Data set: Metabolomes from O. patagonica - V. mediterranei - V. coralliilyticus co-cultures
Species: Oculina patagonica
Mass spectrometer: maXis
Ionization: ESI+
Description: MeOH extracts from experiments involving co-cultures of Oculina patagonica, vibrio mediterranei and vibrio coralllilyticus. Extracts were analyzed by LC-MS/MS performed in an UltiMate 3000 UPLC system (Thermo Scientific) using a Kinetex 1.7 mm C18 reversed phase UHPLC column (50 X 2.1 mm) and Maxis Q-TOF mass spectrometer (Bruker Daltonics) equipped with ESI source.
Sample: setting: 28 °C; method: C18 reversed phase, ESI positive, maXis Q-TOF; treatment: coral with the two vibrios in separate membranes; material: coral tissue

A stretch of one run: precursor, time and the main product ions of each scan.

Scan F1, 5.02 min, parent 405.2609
above 50% of base peak: m/z 405.260
10-50%: m/z 403.258,126.024,373.129,95.088,131.087,403.227,385.191,347.158,147.117,152.059,129.068,147.077,247.157,249.181,321.181,350.087,134.091,206.047,140.065,233.106,331.160,123.044,123.067,328.266,109.062,125.998,253.199,97.099,231.155,255.103,330.183,211.147,220.019,140.142,164.151

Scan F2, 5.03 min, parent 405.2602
above 50% of base peak: m/z 405.254
10-50%: m/z 126.019,374.158,162.140,127.033,126.036,273.129,161.065,136.074,369.225,123.065,345.170,129.071,347.286,344.266,133.093,321.152,198.993,138.091,266.079,287.073,275.084,171.081,263.226,181.097,320.183,179.086,205.127,161.133,223.079,297.052,247.173,259.130,379.133,311.117,390.246

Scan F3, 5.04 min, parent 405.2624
above 50% of base peak: m/z 109.103,205.090,346.266,225.072,122.064,217.066,179.042,126.019,128.018,324.219,183.002
10-50%: m/z 175.115,241.149,289.208,344.259,159.084,346.991,191.018,285.083,217.119,263.042,357.165,211.009,147.049,402.226,213.161,225.115,387.252,145.072,360.059,122.023,189.088,323.269,222.159,219.996,239.097

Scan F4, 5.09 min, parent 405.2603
above 50% of base peak: m/z 405.260
10-50%: m/z 111.082,119.030,193.994,103.055
below 10%: m/z 403.237,203.086,362.281,279.096,202.109,216.059,381.064,146.994,149.061,403.260,117.070,344.189,185.112,225.097,345.147,199.156,196.040,192.040,299.248,132.976,228.180,263.140,205.102,241.068,205.035,367.191,245.089,250.229,386.206,253.107,387.240

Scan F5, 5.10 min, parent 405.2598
above 50% of base peak: m/z 405.264
10-50%: m/z 385.204,285.136
below 10%: m/z 189.165,218.040,204.074,225.080,339.149,328.268,357.215,376.065,118.084,184.068,263.088,359.221,149.119,185.012,335.155,95.085,159.007,403.241,211.065,403.346,191.110,221.131,260.094,329.276,371.147,163.113,246.039,285.254,315.216,240.090,331.159,249.085,271.173

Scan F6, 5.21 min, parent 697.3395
above 50% of base peak: m/z 695.336
10-50%: m/z 331.190,535.293,455.922,533.255,329.160,307.196,211.092,357.138,563.199,605.176,306.123,289.150,180.071,465.234,637.296,644.296,157.084,210.147,348.105,389.137,389.233,429.217,564.272,664.371,151.116,415.202,537.282,601.049,404.125,376.198,263.156,489.081,574.246,191.178,258.151

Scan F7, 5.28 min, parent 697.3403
above 50% of base peak: m/z 697.339
10-50%: m/z 535.281
below 10%: m/z 357.160,357.654,347.092,109.105,259.197,391.244,347.147,276.130,421.120,245.113,272.983,219.113,376.122,264.124,285.112,553.275,521.252,548.412,598.972,695.367,694.347,174.098,197.114,358.170,386.052,269.135,504.035,203.101,342.145,327.132,468.206,199.073,241.084,293.133

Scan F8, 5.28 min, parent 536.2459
above 50% of base peak: m/z 536.249,476.221
10-50%: m/z 416.205,417.224,214.159,356.174,131.089,452.233,215.168,476.274,184.070,477.225,518.384,365.179,144.086,211.006,384.022,159.110,185.129,188.993,352.210,369.152,447.854,120.052,169.097,297.154,325.140,302.146,476.181,488.061
below 10%: m/z 187.142,225.033,375.182,356.896,263.094,329.017

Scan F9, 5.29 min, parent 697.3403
above 50% of base peak: m/z 697.341
10-50%: m/z 535.287
below 10%: m/z 357.158,536.307,347.098,219.047,120.087,537.308,597.349,366.139,421.133,357.664,216.114,132.101,315.168,147.023,162.101,273.113,343.123,348.093,614.303,117.058,171.114,360.136,159.112,376.971,402.115,168.108,465.233,469.076,549.299,595.184,199.105,269.165,583.792,410.024

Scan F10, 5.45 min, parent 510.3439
above 50% of base peak: m/z 104.108,510.336
10-50%: m/z 178.115,125.064,281.801,132.105,263.056,229.013,276.859,135.109,147.116,184.067,369.206,464.217,213.178,329.263,399.211,249.170,175.113,495.046
below 10%: m/z 331.174,201.103,321.145,145.089,231.121,267.117,331.083,121.027,343.155,476.243,309.142,216.981,346.292,433.235,474.312,386.201

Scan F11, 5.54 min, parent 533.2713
above 50% of base peak: m/z 533.274
below 10%: m/z 105.073,245.958,299.173,257.130,118.067,155.077,191.145,233.132,231.188,131.085,292.185,173.081,189.009,215.191,252.107,145.102,179.117,216.124,531.366,147.081,345.171,227.056,190.961,159.052,219.080,283.152,422.783,203.070,217.170,232.181,266.084,336.264,385.051,315.171,191.057

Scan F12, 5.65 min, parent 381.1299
above 50% of base peak: m/z 381.131
10-50%: m/z 121.101,192.955,177.090,145.103,183.119
below 10%: m/z 133.100,227.182,229.074,302.181,147.115,203.170,186.131,187.151,235.170,191.029,131.088,122.064,137.129,163.150,185.131,142.077,141.065,301.175,171.111,367.144,197.128,255.054,263.107,349.794,162.125,211.022,151.076,324.161,194.095,159.076

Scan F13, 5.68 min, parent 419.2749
above 50% of base peak: m/z 419.275
10-50%: m/z 122.104,191.075,287.155,185.076,341.264,168.063,239.243
below 10%: m/z 95.085,177.048,181.058,197.123,202.096,219.093,399.188,240.020,296.115,164.103,249.045,261.179,198.050,153.037,222.105,195.131,244.160,401.283,162.019,335.147,383.136,205.057,215.099,242.122,188.012,217.052,321.123,131.075

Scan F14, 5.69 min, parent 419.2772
above 50% of base peak: m/z 419.277
10-50%: m/z 143.088,180.097,219.096,203.019
below 10%: m/z 181.098,129.077,181.051,315.169,193.026,287.135,295.177,242.125,400.221,204.071,254.080,135.077,417.272,163.114,187.019,233.129,278.069,278.976,211.107,175.110,289.150,95.086,216.054,241.132,119.082,148.078,169.061,163.023,257.063,351.188,215.057

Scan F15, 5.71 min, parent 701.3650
above 50% of base peak: m/z 701.369
10-50%: m/z 384.192,641.336,323.164,325.141,683.369,331.162,684.364,289.146,642.369,333.179,393.210,406.213,337.079,509.218,243.079,253.251,349.201,639.368,167.082,394.222
below 10%: m/z 241.078,471.233,658.425,625.326,247.125,213.040,387.249,367.191,365.198,624.336,270.116,394.169,623.341,190.086,383.192

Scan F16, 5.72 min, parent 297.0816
above 50% of base peak: m/z 281.046,283.030,137.058
10-50%: m/z 282.055,266.995,285.020,284.027,248.983,107.054,125.099,265.020,185.139,203.174,223.044,130.075,266.012,225.050,116.054,145.095,129.069,207.025,254.117,131.094,170.097,175.110,249.183,267.026,284.052,231.206,252.262,149.061,211.057,211.096,276.163,208.031,228.996

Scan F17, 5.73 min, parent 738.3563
above 50% of base peak: m/z 155.069
10-50%: m/z 156.073,241.101,419.273,241.121,295.114,173.078,259.119,431.191,359.201,377.175,403.221,401.227
below 10%: m/z 401.245,383.176,205.095,346.241,358.198,197.047,381.157,643.285,413.207,467.186,327.159,385.211,502.263,367.145,109.102,277.188,395.220,357.139,120.086,319.198,334.715,197.105,349.198

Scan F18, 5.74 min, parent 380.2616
above 50% of base peak: m/z 145.099,121.099
10-50%: m/z 135.112,149.094,135.084,117.069,159.113,171.114,133.099,111.084,163.062,131.084,211.146,185.127,311.239,225.159,105.072,266.195,255.134,135.044,263.158,107.040,265.142,271.054,188.970,221.219,335.082,121.065,149.132,121.083,137.096,257.181,173.125,277.105,247.053,331.248

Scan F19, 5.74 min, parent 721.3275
above 50% of base peak: m/z 155.069
10-50%: m/z 387.256,395.247,291.138,349.197,409.210,385.230,259.117,399.253,400.225,440.213,355.188,351.252,137.064,187.100,208.088,425.502,692.313,388.224,181.118,179.098,354.273,399.191,410.260,389.259,191.090,251.122,329.200,342.193,243.050,311.098,229.197,295.290,205.113,219.052,228.068

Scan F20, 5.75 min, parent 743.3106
above 50% of base peak: m/z 743.314
10-50%: m/z 381.150,467.189,281.096,349.197,367.133,557.225,471.187,299.107,385.141,295.114,385.206,195.060,553.226,419.275,213.071
below 10%: m/z 383.222,368.134,420.274,384.236,639.258,209.074,644.248,640.258,389.264,387.239,643.261,640.286,467.231,297.141,155.078,363.254,415.249,378.228,244.133,141.063

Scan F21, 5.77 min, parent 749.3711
above 50% of base peak: m/z 749.374
10-50%: m/z 387.253,385.235,383.222,587.320
below 10%: m/z 388.251,383.176,389.276,720.366,419.275,359.206,415.266,384.211,383.676,387.193,216.132,386.250,366.249,475.162,515.222,149.005,455.232,433.224,128.062,401.204,655.169,276.131,588.346,515.519,229.132,411.267,394.128,602.047,659.266,312.986,378.219

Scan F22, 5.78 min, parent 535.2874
above 50% of base peak: m/z 535.287
10-50%: m/z 104.108,406.304,533.345,132.105
below 10%: m/z 263.100,105.106,252.136,184.127,109.101,205.146,207.917,373.253,175.022,199.078,528.632,325.224,149.087,169.097,371.789,495.186,245.083,345.124,483.240,199.020,446.107,195.114,413.160,230.172,186.098,208.078,391.172,360.985,461.224,376.409

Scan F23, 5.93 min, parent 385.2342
above 50% of base peak: m/z 385.233
10-50%: m/z 383.281,96.046,120.088,161.127,255.147,137.069,119.078,184.049,108.096,95.081,156.090,163.072,196.120,188.138,225.059,310.214,241.032,253.145,313.144,276.267,195.170,216.124,305.165,99.045,179.032,289.209,301.171,152.116,273.144,237.157,279.135,151.072,175.145,307.144,289.153

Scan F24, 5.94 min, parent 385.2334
above 50% of base peak: m/z 385.231
10-50%: m/z 131.086,163.111,119.088,143.083,159.113,145.097,187.105,187.122,184.078,105.073,227.064,132.092,312.074,218.188,157.094,241.094,295.921,113.047,137.093,289.184,139.109,155.087,217.135,243.097,171.119,134.102,141.069,219.069,183.112,246.107,291.225,115.085,137.128,176.112,181.094

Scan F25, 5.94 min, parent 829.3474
above 50% of base peak: m/z 829.346
10-50%: m/z 553.224
below 10%: m/z 467.185,381.149,639.257,385.143,471.184,557.220,281.095,295.112,195.059,367.135,643.250,453.180,468.187,640.257,729.301,730.308,558.232,725.285,472.186,299.113,539.224,454.172,554.212,155.072,369.135,193.123,95.087,641.261,239.238,300.114,386.155,559.236,382.142,539.122

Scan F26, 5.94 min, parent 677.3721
above 50% of base peak: m/z 677.373
10-50%: m/z 385.233,387.243,515.316
below 10%: m/z 347.214,516.344,339.168,155.088,389.245,595.241,281.107,224.123,283.204,347.159,201.043,163.111,239.183,386.246,388.252,383.190,509.169,594.298,350.146,287.149,207.120,419.291,257.084,164.111,239.239,289.186,313.081,240.988,619.386,367.233,348.222,145.052

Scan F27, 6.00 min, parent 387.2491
above 50% of base peak: m/z 387.244
10-50%: m/z 385.229,116.077,98.978
below 10%: m/z 223.115,369.962,156.092,367.255,185.136,285.161,148.999,113.009,124.041,260.102,122.111,121.099,147.080,221.126,241.088,169.054,305.144,311.181,139.058,177.167,143.083,213.126,219.073,327.240,197.183,161.126,215.146,287.182,306.893,192.173,217.028,173.097

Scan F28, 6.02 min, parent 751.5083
above 50% of base peak: m/z 387.249
10-50%: m/z 388.253,385.233
below 10%: m/z 386.239,389.252

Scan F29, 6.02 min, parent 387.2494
above 50% of base peak: m/z 387.247
10-50%: m/z 121.102,119.085
below 10%: m/z 385.241,287.237,157.094,151.109,263.984,211.112,135.119,384.320,143.082,223.138,281.043,306.142,171.119,109.070,260.116,346.181,311.095,369.252,174.101,218.018,237.170,307.136,221.137,145.108,191.135,221.089,130.998,261.211,247.242,277.216,199.145,196.093,215.089

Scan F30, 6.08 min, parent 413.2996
above 50% of base peak: m/z 145.059
10-50%: m/z 116.037,192.114,135.122,173.022,149.098,398.252,163.982,188.152,280.264,169.029,255.054,369.205,169.055,203.148,215.104,229.158,205.033,244.109,285.147,395.331,185.023,229.087,235.093,109.971,175.118,233.156,281.110,334.187,231.034,131.084,233.102,245.190,175.040,223.061,329.146

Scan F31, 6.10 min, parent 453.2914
above 50% of base peak: m/z 453.293,366.261
10-50%: m/z 435.280,367.254
below 10%: m/z 436.285,128.030,227.062,191.112,119.084,237.018,419.260,121.098,169.032,143.088,129.101,175.116,132.094,225.018,349.248,257.156,278.287,255.215,233.122,376.279,401.971,296.283,208.026,431.124,147.114,181.022,199.018,140.027,194.993,171.009,325.149,178.063

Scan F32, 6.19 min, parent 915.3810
above 50% of base peak: m/z 915.376
10-50%: m/z 482.356,504.334,404.227,173.133,729.296
below 10%: m/z 471.184,563.099,403.209,247.162,549.241,194.996,329.260,370.200,211.135,551.272,394.256,552.316,281.100,321.229,217.204,555.166,475.230,481.363,533.285,913.388,405.213,367.097,518.242,565.055,367.169,581.330,727.287,240.061,415.235,367.135

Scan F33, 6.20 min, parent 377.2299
above 50% of base peak: m/z 347.256,175.114,295.226,177.134,171.116,186.136,227.095
10-50%: m/z 166.100,215.109,125.099,241.094,96.090,273.147,225.157,148.115,158.103,184.073,101.061,301.133,147.112,358.287,107.086,223.119,195.136,201.072,242.080,229.022,323.227,369.232,175.152,185.152,191.151,224.105,179.099,293.209,301.315

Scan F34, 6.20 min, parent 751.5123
above 50% of base peak: m/z 387.250
10-50%: m/z 388.254,385.234
below 10%: m/z 389.258,386.240,383.221

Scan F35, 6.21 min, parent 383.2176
above 50% of base peak: m/z 383.216
10-50%: m/z 148.057,171.114,117.074,189.124,145.099,119.082,189.094,113.006,130.049,167.109,159.085,321.239,107.085,141.064,159.121,319.144,181.154,303.254,171.204,225.188,277.187,197.139,211.151,320.251,111.031,125.091,137.053,161.126,299.129,165.088,345.210,214.171,249.131,136.988,158.996

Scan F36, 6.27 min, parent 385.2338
above 50% of base peak: m/z 385.236
10-50%: m/z 383.189,119.086,183.117,145.099,175.112,186.131,118.074,107.084,220.118,155.084,170.110,128.063,249.123,156.097,157.099,215.102,265.177,108.051,129.068,198.072,251.153,213.186,149.128,201.158,199.130,222.111,118.029,243.084,121.101,172.088,255.073,222.134,297.145,152.060,165.022

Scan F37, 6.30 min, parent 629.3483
above 50% of base peak: m/z 149.094
10-50%: m/z 121.100,187.077,313.155,183.077,227.139,199.147,211.074,551.303,163.111,215.108,263.138,569.310,213.086,547.301,330.198,215.140,111.142,173.132,367.197,281.153,385.209,341.160,359.212,251.116,266.156,136.084,297.037,383.203,168.104,292.176,324.175,161.092,212.162,435.233,121.055

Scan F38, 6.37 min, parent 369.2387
above 50% of base peak: m/z 369.237,105.071,131.081
10-50%: m/z 117.071,159.117,123.074,143.087,179.142,95.095,121.105,367.217,153.123,147.102,220.137,195.071,133.100,251.193,161.133,175.121,175.135,111.041,182.102,199.086,129.059,136.106,184.169,167.055,226.094,241.162,205.040,123.114,183.117,189.009,326.179,338.195,132.090

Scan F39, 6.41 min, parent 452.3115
above 50% of base peak: m/z 280.297
10-50%: m/z 298.313,281.306
below 10%: m/z 98.985,155.004,452.312,300.316,155.082

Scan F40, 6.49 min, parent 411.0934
above 50% of base peak: m/z 411.090
10-50%: m/z 227.046,347.254,147.101,185.125,143.085,208.035,184.074,351.163,146.107,302.085,138.021,137.094,163.155,227.180,302.053,335.237,205.156,173.093,152.068,210.025,224.062,225.048,277.094,220.175,284.054,286.029,157.089,163.115,209.014,271.135,184.990,409.263,285.193,301.265,319.230
